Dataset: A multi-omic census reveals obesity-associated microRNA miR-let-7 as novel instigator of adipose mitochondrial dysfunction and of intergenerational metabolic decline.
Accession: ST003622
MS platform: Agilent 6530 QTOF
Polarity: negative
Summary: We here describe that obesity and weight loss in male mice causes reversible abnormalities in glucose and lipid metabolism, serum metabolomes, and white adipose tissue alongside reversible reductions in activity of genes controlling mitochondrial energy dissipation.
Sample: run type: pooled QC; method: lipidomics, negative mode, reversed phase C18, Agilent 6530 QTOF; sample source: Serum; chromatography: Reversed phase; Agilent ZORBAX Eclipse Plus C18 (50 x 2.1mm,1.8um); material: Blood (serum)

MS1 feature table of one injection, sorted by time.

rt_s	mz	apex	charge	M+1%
180	129.054	4.3e2	-	-
182	811.678	1.4e3	1	66
182	861.468	1.4e3	1	49
182	596.367	1.3e3	-	-
182	400.146	1.3e3	-	-
182	479.253	1.3e3	-	-
182	449.247	1.2e3	-	-
182	641.420	1.1e3	-	-
182	405.221	1.1e3	-	-
182	224.027	1.1e3	-	-
182	1051.664	9.7e2	1	74
182	894.683	9.2e2	-	-
182	887.662	8.8e2	-	-
182	976.678	8.7e2	-	-
182	713.435	7.8e2	-	-
182	1057.685	7.7e2	-	-
182	181.072	6.9e2	-	-
182	197.047	6.5e2	-	-
182	315.192	6.4e2	-	-
182	627.407	5.2e2	-	-
182	750.527	5.1e2	-	-
182	792.862	4.3e2	-	-
184	580.365	4.7e2	-	-
186	284.266	9.3e2	-	-
189	255.012	5.4e2	-	-
189	444.981	3.9e2	-	-
192	559.466	1.3e3	-	-
192	455.109	6.4e2	-	-
192	792.852	5.3e2	-	-
192	656.881	5.2e2	-	-
194	780.541	1.4e3	-	-
194	751.499	1.3e3	-	-
194	641.466	9.5e2	-	-
194	425.257	8.6e2	-	-
194	381.226	8.6e2	-	-
194	805.985	8.0e2	-	-
194	655.421	6.3e2	-	-
194	956.982	4.7e2	-	-
194	736.503	4.3e2	-	-
194	485.283	3.9e2	-	-
194	792.491	3.9e2	-	-
195	597.380	1.1e3	-	-
195	647.413	8.7e2	-	-
195	513.244	7.8e2	-	-
195	665.467	7.2e2	-	-
195	118.971	5.3e2	-	-
195	724.465	4.5e2	-	-
197	449.361	6.3e2	-	-
197	382.010	5.0e2	-	-
197	464.014	4.1e2	-	-
200	306.026	1.4e3	-	-
200	227.203	1.3e3	-	-
200	101.002	1.1e3	-	-
200	270.251	9.6e2	-	-
200	621.001	5.4e2	-	-
200	440.993	4.2e2	-	-
203	671.450	8.7e2	-	-
203	422.145	6.1e2	-	-
203	187.095	5.1e2	-	-
203	96.968	4.9e2	-	-
203	500.169	4.8e2	-	-
203	611.390	4.2e2	-	-
206	239.093	1.3e3	-	-
206	217.118	9.3e2	-	-
206	358.996	8.1e2	-	-
206	181.071	7.8e2	-	-
206	158.938	7.8e2	-	-
208	638.442	1.1e3	-	-
208	233.029	1.1e3	-	-
208	1002.524	7.7e2	-	-
208	232.973	6.2e2	-	-
208	369.298	5.7e2	-	-
208	656.894	5.2e2	-	-
208	297.080	5.1e2	-	-
208	520.916	4.7e2	-	-
211	446.207	1.2e3	-	-
211	151.001	7.0e2	-	-
211	669.002	4.3e2	-	-
213	709.018	8.1e2	-	-
213	300.014	4.5e2	-	-
213	130.944	1.1e3	-	-
213	849.571	6.5e2	1	49
213	669.465	4.3e2	-	-
213	633.032	7.6e2	-	-
213	277.186	7.2e2	-	-
213	784.999	4.0e2	-	-
216	628.451	8.0e2	-	-
216	703.005	6.6e2	-	-
216	648.479	4.9e2	-	-
216	627.428	9.3e2	-	-
216	285.182	5.8e2	-	-
216	744.989	4.3e2	-	-
216	98.940	4.0e2	-	-
216	155.001	6.5e2	-	-
216	455.011	4.6e2	-	-
216	966.002	4.4e2	-	-
216	455.104	4.1e2	-	-
219	59.098	1.1e3	-	-
219	630.481	1.1e3	-	-
219	254.220	8.1e2	-	-
